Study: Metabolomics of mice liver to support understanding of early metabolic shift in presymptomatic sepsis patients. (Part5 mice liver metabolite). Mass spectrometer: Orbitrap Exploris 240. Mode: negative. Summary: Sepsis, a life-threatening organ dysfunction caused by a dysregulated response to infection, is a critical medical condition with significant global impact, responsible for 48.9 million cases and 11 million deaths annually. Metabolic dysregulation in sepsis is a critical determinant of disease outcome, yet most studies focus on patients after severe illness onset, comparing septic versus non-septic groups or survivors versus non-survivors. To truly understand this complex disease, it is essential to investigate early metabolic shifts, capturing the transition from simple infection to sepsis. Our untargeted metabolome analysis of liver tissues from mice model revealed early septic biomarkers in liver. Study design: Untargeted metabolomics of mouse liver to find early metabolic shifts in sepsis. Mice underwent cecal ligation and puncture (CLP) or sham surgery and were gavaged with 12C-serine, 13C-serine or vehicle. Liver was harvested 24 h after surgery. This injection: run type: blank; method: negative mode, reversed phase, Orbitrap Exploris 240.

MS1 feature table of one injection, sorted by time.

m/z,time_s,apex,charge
133.907,4,5.2e4,-
349.829,5,5.2e4,-
298.798,5,2.8e4,-
228.908,5,2.5e4,-
153.869,6,2.4e4,-
159.897,7,5.9e4,-
177.845,7,2.8e4,-
202.929,7,2.3e4,-
148.879,7,8.4e4,-
342.832,7,3.9e4,-
179.842,7,2.8e4,-
223.840,7,2.4e4,-
136.892,7,2.3e4,-
255.822,8,4.8e4,-
328.894,8,4.8e4,-
199.805,8,4.7e4,-
265.851,8,4.6e4,-
126.874,8,3.4e4,-
230.874,9,2.7e4,-
259.816,9,2.5e4,-
328.853,10,2.6e4,-
232.859,10,2.2e4,-
197.808,10,9.2e4,-
123.878,10,8.1e4,-
165.844,10,6.8e4,-
257.819,10,4.8e4,-
203.844,10,3.4e4,-
240.872,10,3.3e4,-
169.834,10,2.5e4,-
167.837,10,2.2e4,-
143.884,11,7.4e4,-
195.811,11,7.1e4,-
228.846,11,6.7e4,-
230.843,11,4.3e4,-
344.829,11,3.6e4,-
171.879,11,3.6e4,-
150.876,11,3.1e4,-
346.827,11,2.6e4,-
150.983,12,6.9e4,-
145.881,12,5.6e4,-
241.083,12,2.8e4,-
213.873,12,8.1e4,-
88.933,12,3.6e4,-
234.924,13,6.1e4,-
158.908,13,5.2e4,-
191.867,13,3.1e4,-
159.860,13,2.6e4,-
124.891,13,2.4e4,-
143.865,13,2.2e4,-
238.875,14,9.2e4,-
334.880,14,5.8e4,-
184.957,14,5.5e4,-
219.952,14,5.2e4,-
210.879,14,4.1e4,-
93.909,14,3.8e4,-
147.935,14,2.6e4,-
106.944,14,2.4e4,-
111.020,14,2.3e4,-
151.897,15,5.3e4,-
227.901,15,3.6e4,-
301.885,15,3.5e4,-
543.803,15,3.3e4,-
209.922,15,3.0e4,-
191.937,15,2.4e4,-
168.946,15,4.1e4,-
305.870,15,4.0e4,-
646.687,15,3.8e4,-
320.864,15,3.3e4,-
673.705,15,2.8e4,-
300.953,15,2.2e4,-
302.874,16,3.2e4,-
162.934,16,3.1e4,-
185.947,16,3.0e4,-
539.788,16,2.6e4,-
89.941,16,2.5e4,-
138.860,17,6.5e4,-
117.936,17,5.3e4,-
209.927,17,5.3e4,-
466.817,17,4.2e4,-
208.934,17,3.2e4,-
274.859,17,9.6e4,1
232.931,17,8.7e4,-
498.785,17,8.1e4,1
654.720,17,7.7e4,1
210.885,17,6.6e4,-
188.941,17,6.3e4,-
263.866,17,5.4e4,-
161.926,17,4.3e4,-
447.815,17,3.9e4,-
229.937,17,3.1e4,-
476.819,17,2.7e4,-
451.808,17,2.7e4,-
564.726,17,2.7e4,-
330.888,18,7.2e4,-
159.887,18,5.9e4,-
321.872,18,5.9e4,-
408.789,18,5.9e4,-
100.953,18,5.8e4,-
556.719,18,5.6e4,-
509.798,18,5.1e4,-
420.790,18,4.6e4,-
660.709,18,4.0e4,-
609.723,18,3.8e4,-
525.808,18,3.7e4,-
161.884,18,3.6e4,-
421.796,18,3.5e4,-
343.870,18,3.4e4,-
460.798,18,3.3e4,-
310.865,18,3.3e4,-
558.717,18,2.5e4,-
451.791,18,2.5e4,-
149.887,18,2.5e4,-
157.943,18,2.4e4,-
350.858,18,2.3e4,-
338.819,18,2.1e4,-
482.790,19,9.9e4,1
262.858,19,9.8e4,-
335.862,19,9.6e4,-
138.907,19,8.4e4,-
200.933,19,8.2e4,-
121.913,19,8.2e4,-
148.919,19,7.1e4,-
163.929,19,7.0e4,-
316.870,19,6.4e4,-
92.920,19,6.3e4,-
339.838,19,5.9e4,-
147.939,19,5.8e4,-
349.837,19,5.6e4,-
189.932,19,5.4e4,-
264.874,19,5.0e4,-
169.945,19,4.9e4,-
340.855,19,4.8e4,-
172.938,19,4.5e4,-
306.869,19,4.2e4,-
157.931,19,4.2e4,-
292.869,19,4.1e4,-
566.720,19,3.9e4,1
123.911,19,3.5e4,-
306.829,19,3.5e4,-
449.792,19,3.3e4,-
486.786,19,3.2e4,-
159.916,19,3.2e4,-
142.897,19,3.2e4,-
94.917,19,2.9e4,-
178.904,19,2.7e4,-
480.812,19,2.2e4,-
200.940,19,2.1e4,-
298.835,20,8.4e4,-
270.866,20,6.2e4,-
207.919,20,6.2e4,-
153.900,20,5.2e4,-
342.871,20,5.2e4,-
212.882,20,5.0e4,-
280.869,20,5.0e4,-
203.906,20,4.8e4,-
252.829,20,4.7e4,-
500.784,20,4.7e4,-
104.929,20,4.6e4,-
258.916,20,3.7e4,-
316.801,20,3.6e4,-
108.936,20,3.4e4,-
324.835,20,3.3e4,-
492.794,20,3.1e4,1
119.931,20,3.0e4,-
126.952,20,2.9e4,-
300.833,20,2.9e4,-
235.910,20,2.8e4,-
318.868,20,2.6e4,-
325.833,20,2.6e4,-
601.689,20,2.4e4,-
404.846,20,2.3e4,-
153.950,20,2.3e4,-
437.793,20,2.2e4,-
453.786,20,9.3e4,1
128.878,20,8.0e4,-
230.766,20,6.6e4,-
197.890,20,5.0e4,-
297.827,20,4.1e4,-
459.799,20,4.1e4,-
599.717,20,3.8e4,-
193.877,20,3.6e4,-
406.768,20,2.9e4,-
414.801,20,2.8e4,-
340.836,20,2.5e4,-
410.789,20,2.4e4,-
196.805,20,2.4e4,-
155.946,20,2.4e4,-
361.857,20,2.2e4,-
100.904,21,5.3e4,-
215.926,21,4.1e4,-
171.941,21,2.8e4,-
415.801,21,2.6e4,-
294.869,21,2.5e4,-
552.724,21,2.4e4,-
568.720,21,2.3e4,-
234.761,22,8.6e4,-
562.727,22,4.2e4,-
387.794,22,3.2e4,-
178.815,22,2.4e4,-
142.947,22,5.5e4,-
